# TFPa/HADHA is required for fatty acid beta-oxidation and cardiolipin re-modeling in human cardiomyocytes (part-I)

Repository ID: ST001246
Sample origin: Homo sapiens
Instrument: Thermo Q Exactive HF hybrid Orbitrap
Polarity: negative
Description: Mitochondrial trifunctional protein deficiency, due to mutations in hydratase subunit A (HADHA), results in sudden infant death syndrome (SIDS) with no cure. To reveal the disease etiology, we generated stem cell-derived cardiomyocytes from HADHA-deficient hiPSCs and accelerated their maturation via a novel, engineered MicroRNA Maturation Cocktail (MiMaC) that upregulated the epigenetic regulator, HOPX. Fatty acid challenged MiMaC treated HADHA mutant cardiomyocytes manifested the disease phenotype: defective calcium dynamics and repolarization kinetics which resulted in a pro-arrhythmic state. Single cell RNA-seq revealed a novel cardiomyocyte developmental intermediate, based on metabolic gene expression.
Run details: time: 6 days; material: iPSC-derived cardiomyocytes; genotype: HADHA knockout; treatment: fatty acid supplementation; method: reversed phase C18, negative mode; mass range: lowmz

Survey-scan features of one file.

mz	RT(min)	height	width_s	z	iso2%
368.247	7.73	3.8e5	34	-	-
733.601	7.73	1.9e5	4	1	-
679.636	7.73	1.8e5	3	1	-
208.350	7.73	1.3e5	4	-	-
668.621	7.73	1.3e5	3	-	-
682.638	7.73	1.2e5	3	-	-
369.241	7.73	5.8e5	36	-	-
212.056	7.73	2.7e5	23	-	-
665.621	7.73	2.4e5	3	1	-
212.097	7.73	1.4e5	12	-	-
171.102	7.73	1.2e5	8	-	-
109.039	7.75	3.5e5	167	-	-
116.971	7.76	2.8e5	48	-	-
702.619	7.76	1.3e5	5	1	31
729.637	7.78	1.6e5	2	-	-
212.926	7.79	2.0e5	5	-	-
211.228	7.79	1.8e5	8	-	-
726.663	7.79	1.3e5	5	1	-
697.611	7.81	3.8e5	4	1	-
270.975	7.81	1.3e5	33	-	-
670.592	7.82	3.7e5	4	1	30
694.636	7.82	3.2e5	4	1	-
680.620	7.82	1.7e5	4	1	-
794.598	7.82	1.3e5	3	-	-
215.899	7.82	1.5e5	17	-	-
208.352	7.82	1.4e5	12	-	-
135.035	7.82	1.4e5	7	-	-
143.990	7.84	1.9e5	47	-	-
370.244	7.84	1.6e5	25	-	-
795.598	7.84	1.4e5	4	1	-
276.992	7.84	2.0e5	48	-	-
508.350	7.85	1.6e5	28	-	-
141.052	7.87	1.5e5	24	-	-
118.003	7.87	1.5e5	27	-	-
101.932	7.87	7.5e5	4	-	-
116.927	7.88	1.0e6	3	-	-
817.653	7.89	1.9e5	4	-	-
212.133	7.90	7.6e5	9	-	-
239.059	7.91	2.1e5	4	-	-
165.040	7.91	1.2e5	3	-	-
112.984	7.92	6.9e5	14	-	-
284.991	7.92	1.5e5	13	-	-
194.988	7.92	1.3e5	6	-	-
212.129	7.93	7.2e5	5	1	-
243.953	7.94	2.7e5	33	-	-
212.097	7.95	1.2e5	4	-	-
212.016	7.96	7.3e5	3	-	-
116.927	7.96	1.0e6	5	-	-
394.263	7.97	6.4e5	35	-	-
481.331	7.97	2.0e5	28	-	-
212.052	7.98	1.3e5	9	-	-
119.946	7.98	4.0e5	12	-	-
159.978	7.98	2.9e5	52	-	-
121.943	7.98	1.5e5	32	-	-
129.975	7.98	1.5e5	20	-	-
683.584	7.99	2.0e5	4	1	-
112.984	8.00	6.8e5	11	-	-
209.004	8.00	1.8e5	50	-	-
395.266	8.01	1.8e5	12	-	-
174.954	8.01	1.2e5	7	-	-
212.019	8.01	8.2e5	5	-	-
116.920	8.01	2.5e5	29	-	-
134.035	8.01	2.2e5	41	-	-
116.927	8.02	8.6e5	3	-	-
215.896	8.02	1.4e5	9	-	-
220.020	8.03	2.1e5	36	-	-
160.973	8.04	2.8e5	51	-	-
121.040	8.05	1.8e5	4	-	-
212.928	8.05	1.5e5	2	-	-
329.191	8.05	1.4e5	14	-	-
211.226	8.05	1.3e5	4	-	-
698.467	8.05	1.2e5	3	-	-
171.066	8.06	1.4e5	15	-	-
697.465	8.06	2.5e5	6	2	-
117.927	8.06	1.5e5	21	-	-
114.935	8.07	2.7e5	54	-	-
710.624	8.08	2.1e5	3	-	-
737.642	8.08	1.7e5	5	1	-
212.097	8.08	1.5e5	5	-	-
734.669	8.08	2.7e5	5	1	-
211.228	8.08	2.2e5	3	-	-
212.926	8.08	2.1e5	3	-	-
122.035	8.08	1.5e5	12	-	-
118.040	8.09	4.1e5	15	-	-
263.950	8.09	1.3e5	6	-	-
652.625	8.10	2.7e5	3	1	-
720.653	8.10	2.6e5	5	1	-
666.642	8.10	2.2e5	4	1	-
735.480	8.11	3.2e5	6	-	-
212.131	8.12	8.0e5	2	-	-
117.045	8.12	1.5e5	20	-	-
748.488	8.13	1.5e5	4	2	-
808.614	8.14	7.3e5	5	1	25
139.006	8.14	5.9e5	10	-	-
136.890	8.14	5.7e5	3	-	-
648.630	8.14	4.7e5	5	1	11
735.982	8.14	3.3e5	6	-	-
135.894	8.14	1.8e5	2	-	-
736.484	8.14	1.3e5	6	-	-
146.035	8.14	1.3e5	4	-	-
788.646	8.15	1.4e5	2	-	-
215.898	8.15	1.4e5	11	-	-
212.925	8.16	1.8e5	3	-	-
211.229	8.16	1.8e5	4	-	-
692.657	8.17	1.0e6	3	1	-
678.641	8.17	1.0e6	3	1	12
212.021	8.17	6.6e5	5	-	-
302.089	8.17	4.5e5	14	-	-
819.641	8.17	4.3e5	6	1	35
805.625	8.17	4.2e5	7	1	29
298.130	8.17	3.5e5	9	-	-
605.447	8.17	2.9e5	8	1	-
473.283	8.17	2.6e5	9	-	-
577.415	8.17	2.5e5	7	-	-
763.578	8.17	2.4e5	7	1	19
369.159	8.17	2.2e5	9	-	-
345.138	8.17	2.1e5	14	-	-
620.465	8.17	2.1e5	6	-	-
294.179	8.17	1.8e5	9	-	-
339.233	8.17	1.7e5	5	-	-
256.083	8.17	1.7e5	10	-	-
269.212	8.17	1.7e5	3	-	-
329.191	8.17	1.6e5	4	-	-
563.400	8.17	1.6e5	2	-	-
890.121	8.17	1.4e5	1	-	-
474.286	8.17	1.4e5	3	-	-
717.605	8.17	1.3e5	3	-	-
672.417	8.17	1.2e5	2	-	-
725.486	8.18	2.6e5	5	-	-
777.594	8.18	2.2e5	8	1	-
383.175	8.18	2.0e5	9	1	-
239.095	8.18	1.3e5	5	-	-
273.135	8.18	1.2e5	5	-	-
316.104	8.19	4.0e5	9	-	-
208.352	8.19	1.5e5	24	-	-
341.128	8.19	1.5e5	9	-	-
724.985	8.20	7.8e5	5	1	-
135.035	8.20	1.8e5	74	-	-
297.244	8.20	1.4e5	6	-	-
891.680	8.20	1.4e5	8	-	-
150.001	8.21	1.3e5	7	-	-
212.021	8.21	5.6e5	3	-	-
212.056	8.21	2.9e5	4	-	-
255.073	8.21	2.1e5	13	-	-
129.055	8.21	1.2e5	4	-	-
339.200	8.22	2.0e5	10	-	-
133.051	8.22	1.3e5	11	-	-
465.326	8.23	1.5e5	8	-	-
403.307	8.23	1.2e5	4	-	-
118.003	8.24	1.5e5	14	-	-
212.928	8.25	1.6e5	3	-	-
211.226	8.25	1.6e5	5	-	-
215.900	8.26	1.3e5	6	-	-
116.933	8.26	1.2e5	7	-	-
212.017	8.27	8.4e5	11	1	-
158.938	8.27	1.9e5	5	-	-
133.040	8.27	1.3e5	3	-	-
212.056	8.28	2.4e5	4	-	-
165.040	8.29	1.7e5	4	-	-
736.488	8.30	9.2e5	4	2	-
116.927	8.30	9.0e5	4	-	-
139.006	8.30	6.3e5	11	-	-
239.059	8.30	3.4e5	3	-	-
122.035	8.30	2.0e5	10	-	-
313.079	8.30	2.0e5	2	-	-
121.040	8.30	1.9e5	50	-	-
493.500	8.30	2.6e5	4	1	-
212.097	8.31	1.5e5	6	-	-
130.040	8.32	3.9e5	145	-	-
141.052	8.32	1.6e5	15	-	-
127.036	8.33	1.3e5	4	-	-
270.975	8.35	1.3e5	12	-	-
245.068	8.35	1.2e5	4	-	-
146.965	8.36	9.9e5	6	-	-
243.953	8.36	2.3e5	8	-	-
276.992	8.36	1.8e5	9	-	-
291.008	8.36	1.3e5	4	-	-
194.988	8.36	1.3e5	12	-	-
116.927	8.37	1.0e6	3	-	-
101.932	8.37	8.2e5	16	-	-
394.263	8.37	7.2e5	13	1	-
106.040	8.37	4.8e5	200	-	-
481.331	8.37	2.4e5	5	-	-
116.920	8.37	2.2e5	12	-	-
508.350	8.37	1.8e5	3	1	-
795.596	8.37	1.3e5	5	-	-
417.322	8.37	1.3e5	11	-	-
129.975	8.37	1.3e5	4	-	-
117.927	8.37	1.2e5	14	-	-
212.016	8.38	6.7e5	4	-	-
220.020	8.38	1.8e5	13	-	-
212.927	8.38	1.7e5	8	-	-
777.593	8.38	1.6e5	2	-	-
215.896	8.38	1.5e5	5	-	-
212.128	8.39	6.0e5	10	-	-
119.946	8.39	3.2e5	9	-	-
116.971	8.39	1.7e5	13	-	-
284.991	8.39	1.3e5	7	-	-
143.990	8.40	1.3e5	7	-	-
158.938	8.41	2.0e5	7	-	-
